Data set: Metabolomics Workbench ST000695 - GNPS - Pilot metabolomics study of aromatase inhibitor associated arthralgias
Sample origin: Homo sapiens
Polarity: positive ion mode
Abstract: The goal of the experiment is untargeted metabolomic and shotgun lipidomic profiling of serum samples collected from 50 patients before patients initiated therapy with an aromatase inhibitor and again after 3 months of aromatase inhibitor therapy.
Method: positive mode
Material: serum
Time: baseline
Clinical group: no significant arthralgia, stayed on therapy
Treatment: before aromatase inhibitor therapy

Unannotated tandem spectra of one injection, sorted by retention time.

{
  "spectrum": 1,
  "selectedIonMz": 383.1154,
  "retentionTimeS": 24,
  "mz_array": [120.9667,136.9403,202.9692,218.9438,284.9733,300.9469],
  "intensity_array": [12,100,32,63,50,86]
}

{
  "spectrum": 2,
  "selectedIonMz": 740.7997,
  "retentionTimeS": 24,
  "mz_array": [112.8942,114.8979,136.9391,260.9268,276.9100,292.8730,294.8731,308.8531,434.8534,442.8997,462.6711,560.6729,560.9786,576.7994,740.7987],
  "intensity_array": [20,18,19,20,61,84,81,7,9,43,35,29,48,20,100]
}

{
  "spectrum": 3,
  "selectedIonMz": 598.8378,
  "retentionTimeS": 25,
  "mz_array": [112.8969,136.9411,138.9388,220.9435,236.9128,238.9065,270.8267,278.8968,292.8786,302.9426,318.9182,320.9180,434.8329,458.8868,500.8616,500.9062,516.8425,598.8393],
  "intensity_array": [28,45,50,43,51,41,32,42,57,32,43,56,73,39,31,83,76,100]
}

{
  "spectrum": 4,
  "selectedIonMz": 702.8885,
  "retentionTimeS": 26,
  "mz_array": [112.8971,136.9386,218.9415,234.9137,276.9009,284.9713,292.8766,300.9443,382.9504,440.9089,456.8828,482.9222,522.9144,538.8890,604.7756,620.9062,672.8433,702.8897],
  "intensity_array": [12,9,13,13,33,18,26,15,14,14,27,16,50,47,12,23,9,100]
}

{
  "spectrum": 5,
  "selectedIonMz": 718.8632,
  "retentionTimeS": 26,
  "mz_array": [112.8962,136.9370,218.9435,276.9029,292.8750,300.9424,316.9193,332.9051,440.8997,440.9144,456.8792,522.9068,538.8781,538.8994,554.8629,562.9192,620.8923,718.8603],
  "intensity_array": [13,10,19,29,70,16,26,14,18,17,43,18,51,17,30,8,33,100]
}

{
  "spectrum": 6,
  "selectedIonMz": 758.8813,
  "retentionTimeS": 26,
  "mz_array": [136.9404,218.9417,234.9177,300.9474,316.9206,382.9525,398.9244,414.9004,464.9502,480.9232,496.9031,562.9297,562.9450,578.9044,594.8799,660.8942,676.8591,758.8860],
  "intensity_array": [20,23,10,36,61,6,23,9,7,53,31,15,6,72,14,20,4,100]
}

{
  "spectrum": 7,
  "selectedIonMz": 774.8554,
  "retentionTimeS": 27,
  "mz_array": [136.9393,218.9420,234.9144,300.9463,316.9191,332.8899,382.9490,398.9245,414.8964,480.9283,496.8993,512.8748,578.9008,594.8768,610.8411,676.8794,676.9106,774.8580],
  "intensity_array": [14,23,16,25,74,17,6,25,22,28,64,19,48,59,13,32,7,100]
}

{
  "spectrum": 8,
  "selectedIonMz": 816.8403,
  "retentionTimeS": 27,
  "mz_array": [276.8947,292.8751,300.9420,316.9197,332.8928,382.9521,440.8945,440.9142,456.8770,472.8637,512.8817,538.8846,554.8586,620.8904,636.8669,660.9291,718.8571,816.8458],
  "intensity_array": [16,26,12,21,10,13,10,9,32,15,11,30,22,11,32,12,40,100]
}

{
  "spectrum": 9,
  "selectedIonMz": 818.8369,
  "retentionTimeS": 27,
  "mz_array": [136.9388,294.8753,316.9190,318.9183,392.9011,458.8777,474.8487,540.8724,540.8916,556.8511,556.9313,638.8422,638.8907,654.8396,720.8582,720.8860,736.8372,769.4702],
  "intensity_array": [30,100,40,38,33,74,75,29,57,71,33,39,31,31,52,47,43,27]
}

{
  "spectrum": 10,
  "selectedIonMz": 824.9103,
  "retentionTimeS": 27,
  "mz_array": [218.9412,234.9151,284.9723,300.9465,316.9199,382.9461,398.9213,448.9745,464.9492,480.9294,546.9524,562.9271,628.8072,644.9310,660.9042,726.9371,742.9146,824.9106],
  "intensity_array": [11,8,6,34,20,11,12,7,32,23,29,41,7,27,27,29,18,100]
}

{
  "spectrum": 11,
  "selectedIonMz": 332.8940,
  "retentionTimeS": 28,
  "mz_array": [136.9400,234.9162,332.8952],
  "intensity_array": [100,76,19]
}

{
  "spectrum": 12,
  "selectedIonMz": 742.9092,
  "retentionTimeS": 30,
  "mz_array": [160.9023,218.9450,300.9435,316.9193,382.9486,464.9398,464.9501,464.9592,480.9248,496.9066,546.9501,562.9198,578.8879,578.9177,644.7643,644.9202,644.9310,742.9096],
  "intensity_array": [13,45,66,48,10,22,17,11,28,17,48,100,31,57,19,32,13,89]
}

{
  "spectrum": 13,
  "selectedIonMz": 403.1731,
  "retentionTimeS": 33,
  "mz_array": [119.0490,152.1054,160.8989,176.8694,178.8702,222.9548,238.9321,265.1170,283.1229,320.9182,320.9409,321.1566,321.1761,386.2298,403.1754],
  "intensity_array": [67,19,20,41,7,15,48,25,100,9,9,28,28,10,78]
}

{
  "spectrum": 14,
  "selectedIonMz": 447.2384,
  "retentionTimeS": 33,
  "mz_array": [59.0630,60.0614,105.0680,430.3034,447.2370],
  "intensity_array": [16,2,1,4,100]
}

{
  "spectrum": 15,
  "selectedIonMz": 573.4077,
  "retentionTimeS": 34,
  "mz_array": [59.0491,131.1025,184.0756,409.1628,425.1429,491.1463,513.1751,564.8976,573.4022],
  "intensity_array": [3,3,5,32,7,10,35,30,100]
}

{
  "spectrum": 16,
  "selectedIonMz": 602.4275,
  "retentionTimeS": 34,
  "mz_array": [87.0847,131.1047,133.0847,145.1188,147.0268,147.1021,159.1493,177.1031,188.2029,203.1675,247.1906,351.2270,438.1939,453.1771,585.4263,593.9149,593.9407,602.4330],
  "intensity_array": [1,2,2,4,1,1,4,1,1,3,2,1,9,10,9,2,2,100]
}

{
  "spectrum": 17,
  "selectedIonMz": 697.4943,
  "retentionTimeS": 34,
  "mz_array": [282.1967,416.2259,425.1343,427.1255,437.1965,453.1633,453.1930,454.1664,455.1654,455.1878,697.4884],
  "intensity_array": [3,8,21,4,26,100,12,5,9,6,42]
}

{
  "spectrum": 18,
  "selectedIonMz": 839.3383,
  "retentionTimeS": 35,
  "mz_array": [425.1357,453.1675,839.3381],
  "intensity_array": [25,100,12]
}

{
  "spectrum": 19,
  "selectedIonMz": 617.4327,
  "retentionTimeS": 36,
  "mz_array": [89.0588,147.1036,203.0626,203.1365,299.1465,423.2693,437.1938,453.1652,581.2430,582.4090,600.4443,608.9153,617.4371],
  "intensity_array": [3,2,3,2,2,3,14,73,3,3,4,8,100]
}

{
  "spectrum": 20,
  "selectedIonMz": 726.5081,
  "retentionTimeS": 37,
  "mz_array": [87.0414,119.0858,312.2487,415.2106,425.1354,432.2428,437.1805,438.1851,438.2027,439.1950,441.1458,453.1687,454.1710,455.1607,726.5086],
  "intensity_array": [2,14,2,26,6,21,14,12,6,14,8,42,34,4,100]
}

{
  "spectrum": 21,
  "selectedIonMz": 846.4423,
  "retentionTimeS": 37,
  "mz_array": [119.0852,135.0800,281.1379,415.2104,432.2371,846.4425],
  "intensity_array": [11,3,7,100,39,15]
}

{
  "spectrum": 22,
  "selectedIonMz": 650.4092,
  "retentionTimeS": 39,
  "mz_array": [119.0838,135.0816,203.1432,219.1731,281.1357,415.2119,432.2358,437.1735,437.1992,454.1693,455.1602,455.1821,456.1625,456.1878,650.4061],
  "intensity_array": [10,4,3,43,4,41,21,2,4,7,3,2,6,3,100]
}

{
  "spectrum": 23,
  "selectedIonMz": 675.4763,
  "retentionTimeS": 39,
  "mz_array": [89.0604,133.0846,177.1108,191.1246,235.1557,260.2131,415.2116,416.2151,433.2431,437.1927,439.1931,453.1661,454.1644,455.1689,459.2874,658.4653,666.9628,675.4757],
  "intensity_array": [3,3,2,2,2,2,8,8,6,32,3,24,5,4,3,3,10,100]
}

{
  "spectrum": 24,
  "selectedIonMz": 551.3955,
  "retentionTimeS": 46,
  "mz_array": [453.1662,491.1181,542.8752,551.3947],
  "intensity_array": [100,9,10,41]
}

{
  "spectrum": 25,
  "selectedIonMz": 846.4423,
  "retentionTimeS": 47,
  "mz_array": [119.0852,281.1381,415.2111,432.2379,846.4435],
  "intensity_array": [9,6,100,32,11]
}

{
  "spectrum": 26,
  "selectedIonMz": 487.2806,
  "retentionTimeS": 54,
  "mz_array": [59.0631,119.0843,487.2803],
  "intensity_array": [22,1,100]
}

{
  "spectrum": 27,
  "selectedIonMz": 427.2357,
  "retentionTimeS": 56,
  "mz_array": [59.0627,119.0920,133.0897,410.2929,410.3200,427.2343],
  "intensity_array": [30,2,3,2,12,100]
}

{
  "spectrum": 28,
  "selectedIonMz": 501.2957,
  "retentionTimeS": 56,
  "mz_array": [59.0624,415.2115,466.3611,501.2932],
  "intensity_array": [12,4,8,100]
}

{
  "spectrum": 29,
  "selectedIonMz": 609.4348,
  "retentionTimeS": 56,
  "mz_array": [116.9685,147.1042,195.0351,600.9256,609.4373],
  "intensity_array": [8,3,100,13,93]
}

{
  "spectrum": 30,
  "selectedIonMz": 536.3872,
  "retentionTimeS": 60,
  "mz_array": [147.1020,223.1676,277.2156,281.0537,399.1770,415.0453,449.1610,451.1680,454.1743,463.1651,465.3665,483.3748,501.3888,519.1769,519.2096,519.2326,527.8732,536.3893],
  "intensity_array": [5,6,16,10,7,5,12,5,12,6,18,7,51,6,16,19,17,100]
}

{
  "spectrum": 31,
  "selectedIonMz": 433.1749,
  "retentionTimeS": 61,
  "mz_array": [107.0852,119.0860,120.0891,133.0628,134.0683,135.0813,136.0829,281.1402,282.1441,416.2141],
  "intensity_array": [4,37,19,10,5,14,9,10,19,100]
}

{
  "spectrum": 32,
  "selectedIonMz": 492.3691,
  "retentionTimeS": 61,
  "mz_array": [59.0633,89.0589,104.1046,133.0882,184.0735,203.1717,251.0524,307.1027,336.7526,363.1729,411.2937,419.2369,474.2881,474.3541,475.2313,475.2967,483.8495,492.3645],
  "intensity_array": [7,5,9,7,41,7,6,15,5,49,6,31,11,6,7,58,22,100]
}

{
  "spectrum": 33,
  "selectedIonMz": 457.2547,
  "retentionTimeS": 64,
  "mz_array": [59.0635,119.0825,121.1011,133.0975,133.1047,157.1409,161.1347,337.1963,337.2141,355.2266,397.2320,457.2494],
  "intensity_array": [24,8,5,2,3,3,19,7,3,10,9,100]
}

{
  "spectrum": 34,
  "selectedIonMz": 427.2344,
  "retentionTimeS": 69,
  "mz_array": [59.0619,161.1186,217.1418,418.3090,418.8114,427.2320],
  "intensity_array": [53,2,5,6,6,100]
}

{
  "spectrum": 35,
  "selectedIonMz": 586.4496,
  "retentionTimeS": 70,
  "mz_array": [59.0504,87.0836,159.1368,173.1559,175.1327,217.2021,231.2016,274.2683,274.2785,309.1905,359.2198,397.2791,526.3060,544.2281,569.2066,569.3866,569.4203,586.4483],
  "intensity_array": [2,1,5,7,2,2,1,6,3,3,3,2,5,2,9,3,10,100]
}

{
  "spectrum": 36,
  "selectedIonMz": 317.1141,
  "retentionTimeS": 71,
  "mz_array": [56.9638,95.0848,98.9765,109.1110,137.1321,138.0990,236.2360,254.2491,256.9477,256.9604,264.2393,274.9726,281.2413,282.2471,299.2518,300.2458,300.2636,317.1153],
  "intensity_array": [1,4,3,3,4,2,10,1,4,10,27,10,12,25,8,3,13,100]
}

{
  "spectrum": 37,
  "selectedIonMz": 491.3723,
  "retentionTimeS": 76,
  "mz_array": [116.9682,131.0847,184.0719,195.0367,195.0480,341.2416,429.3640,473.3531],
  "intensity_array": [32,6,22,42,23,30,34,100]
}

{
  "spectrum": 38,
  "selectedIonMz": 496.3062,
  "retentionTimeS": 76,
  "mz_array": [83.0872,89.0609,100.1139,104.1099,105.1114,119.0849,184.0743,185.0737,186.0757,301.1407,311.2646,313.2653,397.2032,461.3662,478.3217,479.3524],
  "intensity_array": [6,6,69,21,14,18,99,41,73,6,24,42,64,36,100,22]
}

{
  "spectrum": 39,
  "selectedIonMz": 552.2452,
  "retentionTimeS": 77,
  "mz_array": [116.9690,119.0860,134.9820,195.0356,274.2658,274.2812,358.2165,476.3169,494.3106,494.3308,517.4006,534.3920,543.3984,552.2399],
  "intensity_array": [13,4,4,100,5,6,86,4,12,16,5,3,4,22]
}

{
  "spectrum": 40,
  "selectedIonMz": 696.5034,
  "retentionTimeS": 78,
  "mz_array": [101.0959,147.1024,205.1368,249.1208,253.0960,349.2686,358.1991,358.2188,397.2127,618.4270,636.3171,679.3525,696.4955],
  "intensity_array": [1,2,2,3,1,3,2,4,3,1,1,5,100]
}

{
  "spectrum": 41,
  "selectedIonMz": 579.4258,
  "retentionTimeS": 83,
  "mz_array": [184.0726,396.1161,452.1619,465.1845,520.3447,521.3400,523.1074,562.2756,570.9194,579.4267],
  "intensity_array": [13,8,16,7,16,100,9,8,7,33]
}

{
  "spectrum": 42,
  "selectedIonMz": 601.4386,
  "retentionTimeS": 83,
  "mz_array": [59.0504,101.0957,117.0952,147.0979,191.1231,480.1823,530.4206,584.4485,601.4370],
  "intensity_array": [7,3,1,6,8,30,3,8,100]
}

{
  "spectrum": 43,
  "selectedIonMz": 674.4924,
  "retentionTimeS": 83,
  "mz_array": [71.0875,217.1793,503.3120,614.2590,674.4952],
  "intensity_array": [1,4,12,4,100]
}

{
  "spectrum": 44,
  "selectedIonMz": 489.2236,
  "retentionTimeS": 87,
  "mz_array": [59.0632,59.0873,119.0909,120.0883,133.0663,134.0691,135.0934,178.1321,195.0282,249.1058,250.1149,416.2127,472.2787,489.2256],
  "intensity_array": [38,1,2,1,6,5,3,2,1,6,11,3,17,100]
}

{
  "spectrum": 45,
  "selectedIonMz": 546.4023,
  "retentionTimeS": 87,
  "mz_array": [86.0970,104.1076,124.9986,184.0731,185.0767,186.0779,291.2296,403.2286,528.3358,529.3727,544.6132,546.3976],
  "intensity_array": [5,7,5,100,12,8,5,9,28,28,3,67]
}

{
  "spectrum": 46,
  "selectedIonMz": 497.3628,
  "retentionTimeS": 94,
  "mz_array": [125.0000,184.0731,185.0760,479.3305],
  "intensity_array": [4,100,28,8]
}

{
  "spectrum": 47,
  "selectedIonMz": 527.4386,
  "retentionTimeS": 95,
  "mz_array": [59.0621,59.0903,195.0343,266.1574,527.4421],
  "intensity_array": [27,1,2,2,100]
}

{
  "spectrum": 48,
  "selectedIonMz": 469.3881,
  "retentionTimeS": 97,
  "mz_array": [81.0709,121.1060,215.1820,291.2259,307.2615,397.3471,405.3662,415.3523,416.3252,433.3694,451.3681,469.3886],
  "intensity_array": [4,4,4,5,3,6,12,55,12,84,8,100]
}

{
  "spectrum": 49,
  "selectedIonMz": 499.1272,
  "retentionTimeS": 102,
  "mz_array": [86.0981,104.1069,105.1111,106.1121,124.9997,127.0056,184.0724,185.0749,186.0776,187.0789,258.1033,314.2803,315.2815,316.2860,418.3751,463.3784,480.3335,481.3376],
  "intensity_array": [9,31,19,7,12,4,100,58,59,13,5,7,5,4,5,3,32,60]
}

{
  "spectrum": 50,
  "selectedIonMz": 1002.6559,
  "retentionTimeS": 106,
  "mz_array": [184.0708,386.0651,459.2440,496.3394,510.3437,518.3239,519.3315,522.3553,534.2954,568.3373,748.3278,991.6275,991.6682,991.7109,1002.6608],
  "intensity_array": [1,1,2,6,1,10,1,1,10,1,1,1,9,1,100]
}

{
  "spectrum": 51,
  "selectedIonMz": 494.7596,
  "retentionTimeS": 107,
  "mz_array": [104.1068,165.0290,184.0707,229.0037,299.2569,300.2917,364.1787,413.3461,435.1743,441.3458,473.2696,476.3110,476.3865,477.2070,477.3835,478.3322],
  "intensity_array": [15,8,30,17,7,70,16,8,100,25,5,5,23,8,14,9]
}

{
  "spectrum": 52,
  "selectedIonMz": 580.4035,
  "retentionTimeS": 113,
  "mz_array": [184.0740,504.3440,522.3550,580.4057],
  "intensity_array": [12,5,100,15]
}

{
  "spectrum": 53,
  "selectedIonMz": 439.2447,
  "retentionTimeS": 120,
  "mz_array": [319.1943,337.2050,379.2152,439.2489],
  "intensity_array": [100,19,17,19]
}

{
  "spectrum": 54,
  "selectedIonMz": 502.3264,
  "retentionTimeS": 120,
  "mz_array": [104.1097,189.1131,319.1841,337.2088,379.2773,405.3669,441.2185,441.2338,443.2522,459.2290,459.2499,461.2206,461.2372,485.2827,485.3577,502.3279],
  "intensity_array": [7,2,2,2,2,3,2,3,46,2,13,4,1,7,2,100]
}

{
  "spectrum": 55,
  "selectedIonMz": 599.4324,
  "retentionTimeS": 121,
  "mz_array": [219.1760,319.1942,337.2042,470.2336,526.2863,599.4356],
  "intensity_array": [3,96,18,3,7,100]
}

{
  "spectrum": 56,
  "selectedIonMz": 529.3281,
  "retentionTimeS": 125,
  "mz_array": [59.0632,104.1072,133.0882,162.9469,178.1148,327.2007,328.2068,329.2072,330.2141,335.1323,470.2608,473.1197,473.1488,492.3380,499.7922,512.4023,512.4368,529.3264],
  "intensity_array": [2,1,6,2,2,4,8,9,14,6,5,12,5,9,4,3,4,100]
}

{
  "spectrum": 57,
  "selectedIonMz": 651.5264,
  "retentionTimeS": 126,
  "mz_array": [59.0633,163.1156,184.0713,219.1663,237.0894,372.2207,372.2522,457.3149,470.1690,482.3439,510.3534,511.3587,511.3758,531.3724,539.1844,550.3140,595.2533,651.5262],
  "intensity_array": [7,7,12,3,2,6,2,2,3,2,3,9,2,2,3,3,17,100]
}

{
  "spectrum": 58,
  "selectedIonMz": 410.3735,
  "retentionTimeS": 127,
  "mz_array": [57.0728,59.0620,60.9914,71.0879,113.1300,115.0755,121.0270,149.0234,167.0331,195.0354,261.1464,393.2119,393.2274,410.3728],
  "intensity_array": [2,42,2,2,3,4,1,40,3,7,15,3,20,100]
}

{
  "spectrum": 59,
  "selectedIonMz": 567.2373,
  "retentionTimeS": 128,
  "mz_array": [59.0598,59.0644,259.0118,372.2278,373.2376,466.1597,507.3419,509.3752,532.4207,567.2372],
  "intensity_array": [9,12,2,4,17,8,11,7,7,100]
}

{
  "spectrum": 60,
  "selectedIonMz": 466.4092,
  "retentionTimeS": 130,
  "mz_array": [95.0882,133.0854,163.1138,239.1437,255.2303,279.2321,317.2559,337.2482,385.3393,385.3560,389.3523,403.3377,403.3591,413.3416,421.3531,431.3497,449.3631,466.4084],
  "intensity_array": [2,4,2,16,4,4,2,2,5,3,3,3,11,19,4,20,24,100]
}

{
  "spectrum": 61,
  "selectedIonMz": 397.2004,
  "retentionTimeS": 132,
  "mz_array": [71.0845,107.0864,117.0683,119.0852,133.0668,157.1055,196.1227,197.1337,217.1235,256.9642,261.1506,262.1574,335.3110,352.3065,352.3286,380.2154,380.3420,397.1999],
  "intensity_array": [3,7,3,66,9,3,4,10,5,12,4,4,13,5,14,19,7,100]
}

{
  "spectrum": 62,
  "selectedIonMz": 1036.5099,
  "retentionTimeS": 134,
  "mz_array": [119.0854,397.1992,531.2736,548.2993,1036.5109],
  "intensity_array": [3,6,100,42,28]
}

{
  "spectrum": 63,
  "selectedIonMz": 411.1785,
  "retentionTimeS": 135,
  "mz_array": [105.0695,133.0666,149.0191,149.0274,150.0242,195.0326,217.0183,310.1644,310.1758,328.1826,351.2018,351.2260,351.2404,370.2080,394.2111,411.1793],
  "intensity_array": [4,44,4,4,9,7,100,13,20,6,13,10,3,5,3,60]
}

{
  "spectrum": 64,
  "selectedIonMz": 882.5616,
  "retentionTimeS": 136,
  "mz_array": [195.1223,377.3261,394.3518,533.2780,882.5581],
  "intensity_array": [28,52,100,4,9]
}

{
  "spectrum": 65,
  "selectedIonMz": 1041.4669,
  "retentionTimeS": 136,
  "mz_array": [510.3546,511.3559,553.2543,1041.4614],
  "intensity_array": [31,28,100,37]
}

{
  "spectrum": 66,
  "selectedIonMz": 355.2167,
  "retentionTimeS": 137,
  "mz_array": [295.1943,313.2049,355.2164],
  "intensity_array": [100,35,10]
}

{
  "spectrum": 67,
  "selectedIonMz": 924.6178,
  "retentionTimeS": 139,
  "mz_array": [195.1230,377.3263,394.3505,411.0336,531.2727,548.2919,668.2838,864.5818,865.6199,924.6245],
  "intensity_array": [29,64,100,4,12,8,3,3,8,28]
}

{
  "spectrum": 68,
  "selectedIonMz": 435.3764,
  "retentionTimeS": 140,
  "mz_array": [59.0629,136.9234,147.0156,183.0376,195.0324,229.0031,377.1932,399.3290,417.3313,417.3500,435.3746],
  "intensity_array": [32,4,2,4,4,10,15,8,4,4,100]
}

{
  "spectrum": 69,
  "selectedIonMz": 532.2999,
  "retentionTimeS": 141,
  "mz_array": [81.0331,104.1048,117.0729,119.0856,120.0879,133.0641,134.0707,135.0817,146.9814,157.0968,235.1541,263.1252,308.1211,327.2770,398.2021,412.1764,412.2108,473.2700],
  "intensity_array": [5,7,5,92,53,23,7,4,11,5,15,6,15,4,14,12,5,100]
}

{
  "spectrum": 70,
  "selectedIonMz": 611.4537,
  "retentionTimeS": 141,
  "mz_array": [279.2350,280.2355,295.1947,313.2075,331.2137,355.2261,373.2263,551.4350,558.4612,569.4503,576.4699,594.4854,611.4445],
  "intensity_array": [7,5,98,32,5,9,4,100,12,11,25,29,28]
}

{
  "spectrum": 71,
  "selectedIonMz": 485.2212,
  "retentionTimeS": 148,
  "mz_array": [215.1427,223.0486,279.1111,297.1257,305.2334,321.2059,323.2423,334.1549,335.1789,339.2157,341.2625,365.2545,365.2862,383.2620,383.2728,383.2972,429.1637,485.2245],
  "intensity_array": [4,19,8,3,51,22,23,4,7,6,7,30,9,5,16,5,43,100]
}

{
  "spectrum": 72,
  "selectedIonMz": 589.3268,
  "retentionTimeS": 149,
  "mz_array": [59.0621,281.2425,531.2731,572.5051,587.5573,589.3248],
  "intensity_array": [18,1,1,1,1,100]
}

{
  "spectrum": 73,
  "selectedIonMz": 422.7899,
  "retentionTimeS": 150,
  "mz_array": [104.1016,112.9940,162.9482,184.0727,192.9604,224.1012,240.0941,240.1075,296.0606,313.2490,321.2115,323.2221,339.2200,341.2343,341.2452,381.2304,422.7913],
  "intensity_array": [3,10,4,30,8,8,16,9,17,12,83,34,35,6,6,11,100]
}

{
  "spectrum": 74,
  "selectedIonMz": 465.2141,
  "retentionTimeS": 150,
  "mz_array": [131.0797,149.0563,220.1242,223.1479,225.0699,235.1488,236.1523,237.1638,299.1202,331.1447,361.1962,465.2118],
  "intensity_array": [3,6,51,25,14,92,6,20,10,100,11,27]
}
